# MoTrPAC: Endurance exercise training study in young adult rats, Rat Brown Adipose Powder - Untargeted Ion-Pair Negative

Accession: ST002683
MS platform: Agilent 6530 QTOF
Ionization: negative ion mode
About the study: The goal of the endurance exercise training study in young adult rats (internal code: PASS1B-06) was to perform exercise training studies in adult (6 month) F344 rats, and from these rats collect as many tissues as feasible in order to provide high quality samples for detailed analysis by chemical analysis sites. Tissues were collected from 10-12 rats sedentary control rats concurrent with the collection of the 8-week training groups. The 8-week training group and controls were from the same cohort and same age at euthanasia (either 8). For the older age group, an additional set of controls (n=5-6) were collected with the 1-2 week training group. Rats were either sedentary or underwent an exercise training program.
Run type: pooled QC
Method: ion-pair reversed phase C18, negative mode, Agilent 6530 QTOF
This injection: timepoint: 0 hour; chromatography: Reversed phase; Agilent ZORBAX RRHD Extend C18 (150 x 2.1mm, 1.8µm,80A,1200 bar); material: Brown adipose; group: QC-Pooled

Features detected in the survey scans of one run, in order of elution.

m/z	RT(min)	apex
925.006	6.79	7.3e3
178.884	6.79	5.5e3
380.976	6.79	4.4e3
965.999	6.80	1.0e4
1017.971	6.80	9.6e3
502.988	6.80	7.3e3
1062.019	6.80	4.1e3
482.102	6.80	3.4e3
226.926	6.80	2.3e3
752.994	6.82	4.1e3
679.008	6.82	3.2e3
768.958	6.82	2.8e3
367.054	6.83	1.1e4
491.031	6.83	1.1e4
373.023	6.83	1.1e4
263.007	6.83	1.1e4
435.021	6.83	9.4e3
261.029	6.83	8.2e3
305.055	6.83	8.2e3
379.038	6.83	7.1e3
395.005	6.83	6.8e3
457.003	6.83	5.4e3
506.997	6.83	5.3e3
265.003	6.83	5.2e3
352.956	6.83	4.7e3
445.050	6.83	4.5e3
437.018	6.83	4.5e3
524.970	6.83	4.5e3
499.051	6.83	2.8e3
273.038	6.83	2.4e3
866.080	6.85	8.2e3
694.066	6.85	7.4e3
218.981	6.85	6.3e3
844.099	6.85	6.1e3
688.053	6.85	5.9e3
387.058	6.85	5.0e3
318.076	6.85	4.7e3
1038.095	6.85	3.7e3
300.985	6.85	3.3e3
760.102	6.85	2.8e3
792.042	6.85	2.8e3
860.066	6.85	2.5e3
595.041	6.85	2.4e3
454.088	6.88	1.1e4
598.047	6.88	8.1e3
530.075	6.88	5.6e3
1017.116	6.88	4.7e3
995.132	6.88	4.5e3
580.120	6.88	4.4e3
534.010	6.88	4.4e3
1099.126	6.88	3.3e3
555.993	6.88	2.8e3
642.066	6.88	2.7e3
614.013	6.88	2.5e3
1189.134	6.88	2.3e3
1001.149	6.90	1.0e4
288.066	6.90	9.7e3
143.046	6.90	9.3e3
1152.188	6.90	8.1e3
254.078	6.90	8.0e3
845.103	6.90	7.3e3
629.113	6.90	7.2e3
128.035	6.90	7.1e3
409.983	6.90	7.0e3
1158.200	6.90	6.9e3
979.166	6.90	6.1e3
1174.167	6.90	5.9e3
927.112	6.90	5.8e3
1001.920	6.90	5.8e3
978.160	6.90	5.8e3
942.225	6.90	5.7e3
189.041	6.90	5.1e3
999.921	6.90	5.0e3
691.062	6.90	4.8e3
1170.158	6.90	4.1e3
851.118	6.90	4.0e3
1192.139	6.90	3.8e3
895.171	6.90	3.7e3
346.055	6.90	3.7e3
841.093	6.90	3.6e3
1023.130	6.90	3.6e3
905.131	6.90	3.5e3
902.126	6.90	3.2e3
921.095	6.90	3.0e3
801.127	6.90	3.0e3
1196.152	6.90	2.8e3
863.075	6.90	2.7e3
771.067	6.90	2.7e3
735.112	6.90	2.6e3
197.057	6.90	2.4e3
433.957	6.90	2.2e3
843.089	6.90	2.2e3
476.077	6.92	1.1e4
986.189	6.92	8.1e3
1059.178	6.92	8.1e3
1062.183	6.92	7.9e3
998.145	6.92	7.4e3
755.099	6.92	6.8e3
749.084	6.92	6.4e3
498.103	6.92	6.1e3
936.197	6.92	5.1e3
1078.152	6.92	4.9e3
1000.142	6.92	4.7e3
666.073	6.92	4.2e3
115.921	6.92	4.1e3
1084.164	6.92	4.1e3
667.108	6.92	3.9e3
228.099	6.92	3.6e3
1020.125	6.92	3.4e3
177.034	6.92	3.3e3
178.844	6.92	3.3e3
431.962	6.92	3.2e3
160.007	6.92	3.0e3
429.970	6.92	2.8e3
508.100	6.92	2.7e3
498.056	6.92	2.6e3
1008.170	6.92	2.4e3
338.066	6.93	8.2e3
344.031	6.93	6.6e3
191.019	6.93	6.0e3
679.105	6.93	5.6e3
383.979	6.93	5.3e3
442.002	6.93	5.2e3
588.088	6.93	4.1e3
517.061	6.93	3.7e3
1100.131	6.93	3.2e3
1180.182	6.93	3.1e3
1018.129	6.93	3.0e3
943.079	6.93	2.9e3
1081.160	6.93	2.6e3
1097.123	6.93	2.6e3
1087.018	6.93	2.5e3
79.958	6.93	2.4e3
520.095	6.93	2.2e3
391.054	6.95	8.6e3
427.984	6.95	7.6e3
448.017	6.95	7.3e3
432.043	6.95	7.1e3
617.185	6.95	4.9e3
752.095	6.95	4.7e3
867.085	6.95	4.2e3
413.036	6.95	4.1e3
418.068	6.95	3.9e3
265.943	6.95	3.7e3
620.027	6.95	3.3e3
524.007	6.95	3.2e3
360.012	6.95	2.9e3
301.967	6.95	2.6e3
924.107	6.95	2.5e3
430.956	6.95	2.3e3
635.995	6.95	2.2e3
462.033	6.97	9.8e3
508.028	6.97	5.7e3
456.017	6.97	4.7e3
465.982	6.97	2.7e3
560.005	6.97	2.6e3
634.047	6.97	2.6e3
514.044	6.97	2.4e3
423.028	6.98	1.1e4
310.102	6.98	5.9e3
382.051	6.98	4.0e3
368.154	6.98	3.4e3
362.991	6.98	2.6e3
350.978	7.00	8.4e3
372.960	7.00	7.2e3
110.985	7.00	5.8e3
432.980	7.00	5.1e3
296.973	7.00	4.9e3
304.982	7.00	4.8e3
274.991	7.00	4.8e3
446.096	7.00	4.0e3
255.984	7.00	3.9e3
301.974	7.00	2.6e3
536.961	7.00	2.5e3
424.937	7.00	2.3e3
410.928	7.00	2.3e3
399.978	7.00	2.3e3
308.930	7.00	2.2e3
290.960	7.02	7.6e3
454.962	7.02	3.7e3
350.107	7.02	3.2e3
192.988	7.02	2.5e3
402.959	7.02	2.4e3
472.934	7.02	2.3e3
390.933	7.03	3.4e3
134.895	7.03	3.0e3
353.953	7.03	2.2e3
61.989	7.05	9.9e3
242.966	7.05	2.3e3
229.012	7.07	5.6e3
456.995	7.07	3.1e3
236.948	7.07	2.9e3
378.975	7.07	2.5e3
310.924	7.07	2.5e3
480.986	7.08	6.8e3
100.934	7.08	4.7e3
392.966	7.08	4.1e3
117.929	7.08	2.5e3
398.982	7.10	7.4e3
132.924	7.10	7.0e3
305.023	7.10	6.2e3
276.942	7.10	6.0e3
416.981	7.10	4.9e3
282.958	7.10	4.3e3
311.015	7.10	3.9e3
516.955	7.10	3.8e3
440.960	7.10	3.8e3
176.988	7.10	3.2e3
223.020	7.10	3.2e3
258.991	7.10	2.6e3
520.987	7.10	2.5e3
424.028	7.10	2.2e3
505.001	7.12	7.8e3
236.971	7.12	7.0e3
387.025	7.12	6.5e3
358.946	7.12	5.4e3
347.012	7.12	4.5e3
356.994	7.12	4.4e3
219.979	7.12	4.4e3
400.978	7.12	4.0e3
474.967	7.12	3.9e3
99.926	7.12	3.7e3
598.957	7.12	3.5e3
438.991	7.12	3.5e3
587.004	7.12	3.4e3
522.962	7.12	3.3e3
514.982	7.12	3.3e3
540.972	7.12	3.1e3
482.978	7.12	3.1e3
318.975	7.12	3.1e3
556.970	7.12	3.0e3
580.986	7.12	3.0e3
325.029	7.12	2.6e3
408.982	7.12	2.5e3
429.015	7.12	2.5e3
364.961	7.12	2.5e3
562.984	7.12	2.3e3
313.990	7.12	2.2e3
340.997	7.13	1.0e4
463.013	7.13	7.0e3
316.979	7.13	7.0e3
243.028	7.13	5.9e3
498.983	7.13	5.7e3
714.165	7.13	4.5e3
143.992	7.13	3.9e3
434.950	7.13	3.8e3
425.975	7.13	2.2e3
374.993	7.15	6.4e3
119.947	7.15	4.8e3
1108.119	7.15	2.9e3
178.018	7.15	2.6e3
328.937	7.15	2.5e3
856.097	7.17	4.6e3
906.134	7.17	4.1e3
1086.137	7.17	3.7e3
962.597	7.17	3.1e3
969.185	7.17	3.1e3
832.099	7.17	2.5e3
1012.631	7.18	9.9e3
892.120	7.18	8.6e3
774.097	7.18	8.1e3
638.025	7.18	6.2e3
559.028	7.18	3.8e3
686.089	7.18	3.2e3
681.075	7.18	3.2e3
960.591	7.18	3.1e3
699.081	7.18	3.1e3
952.109	7.18	2.7e3
356.058	7.20	4.5e3
613.071	7.20	4.2e3
963.154	7.20	2.5e3
60.214	7.20	2.3e3
408.012	7.22	3.4e3
99.117	7.22	3.2e3
982.151	7.23	8.7e3
1013.132	7.23	7.5e3
319.044	7.27	1.1e4
698.078	7.27	9.0e3
576.030	7.27	7.3e3
726.044	7.27	6.6e3
673.093	7.27	5.1e3
1006.151	7.27	5.1e3
922.131	7.27	4.3e3
1023.621	7.27	4.2e3
700.074	7.27	4.0e3
655.994	7.27	3.1e3
778.042	7.27	2.6e3
1026.628	7.27	2.5e3
418.967	7.27	2.5e3
270.932	7.27	2.4e3
782.060	7.28	9.4e3
954.615	7.28	5.5e3
820.091	7.28	4.9e3
603.049	7.28	4.3e3
1064.626	7.28	4.2e3
804.043	7.28	3.2e3
766.086	7.28	2.5e3
793.171	7.28	2.5e3
965.607	7.28	2.3e3
826.106	7.28	2.2e3
973.591	7.28	2.2e3
119.948	7.30	3.1e3
401.045	7.30	2.4e3
1108.115	7.30	2.2e3
1007.135	7.33	1.1e4
319.954	7.33	2.6e3
1023.101	7.33	2.5e3
219.978	7.35	7.6e3
383.985	7.35	4.1e3
343.970	7.35	3.0e3
222.953	7.35	2.8e3
507.975	7.35	2.6e3
404.048	7.37	8.7e3
407.023	7.37	8.6e3
645.096	7.37	7.9e3
301.981	7.37	4.2e3
385.040	7.37	4.0e3
425.974	7.37	3.5e3
502.014	7.37	3.1e3
426.028	7.38	6.5e3
344.027	7.38	5.4e3
421.971	7.38	4.9e3
420.017	7.38	4.1e3
667.078	7.38	2.4e3
356.994	7.38	2.3e3
483.965	7.38	2.2e3
259.023	7.40	8.0e3
416.981	7.40	5.2e3
434.953	7.40	3.8e3
508.032	7.40	3.5e3
237.953	7.40	3.1e3
429.006	7.40	2.9e3
340.997	7.42	1.2e4
143.992	7.42	8.0e3
358.949	7.42	6.1e3
119.948	7.42	4.6e3
598.958	7.42	3.8e3
318.977	7.42	3.4e3
540.971	7.42	2.9e3
511.014	7.42	2.8e3
438.985	7.42	2.5e3
520.986	7.42	2.4e3
662.988	7.42	2.4e3
382.014	7.42	2.2e3
505.001	7.43	1.1e4
498.984	7.43	7.4e3
480.986	7.43	7.3e3
474.969	7.43	4.9e3
522.966	7.43	3.8e3
215.922	7.43	3.0e3
429.011	7.43	2.8e3
368.986	7.43	2.5e3
604.971	7.43	2.3e3
169.012	7.45	5.2e3
347.013	7.45	3.9e3
532.995	7.45	2.9e3
173.013	7.45	2.7e3
450.991	7.45	2.7e3
700.115	7.45	2.6e3
376.922	7.45	2.4e3
390.001	7.45	2.3e3
333.014	7.45	2.3e3
476.962	7.47	2.6e3
244.999	7.48	4.4e3
187.982	7.50	7.8e3
342.996	7.50	5.1e3
409.002	7.50	4.2e3
349.013	7.50	4.1e3
466.993	7.50	3.5e3
442.981	7.50	3.3e3
548.990	7.50	3.1e3
507.000	7.50	2.8e3
384.984	7.50	2.4e3
103.005	7.52	1.1e4
189.009	7.52	8.5e3
113.023	7.52	5.9e3
425.000	7.52	5.5e3
185.007	7.52	4.6e3
75.010	7.52	3.5e3
360.971	7.52	2.9e3
468.989	7.52	2.8e3
83.013	7.52	2.4e3
87.010	7.53	8.3e3
464.998	7.53	5.9e3
1024.007	7.53	4.0e3
606.987	7.53	3.9e3
213.003	7.53	3.9e3
115.997	7.53	3.9e3
600.974	7.53	3.5e3
85.029	7.53	3.4e3
370.990	7.53	3.0e3
271.012	7.53	2.6e3
584.976	7.53	2.6e3
161.013	7.53	2.5e3
206.981	7.53	2.4e3
542.979	7.53	2.3e3
426.978	7.53	2.3e3
524.981	7.53	2.2e3
327.002	7.55	3.7e3
476.103	7.55	3.6e3
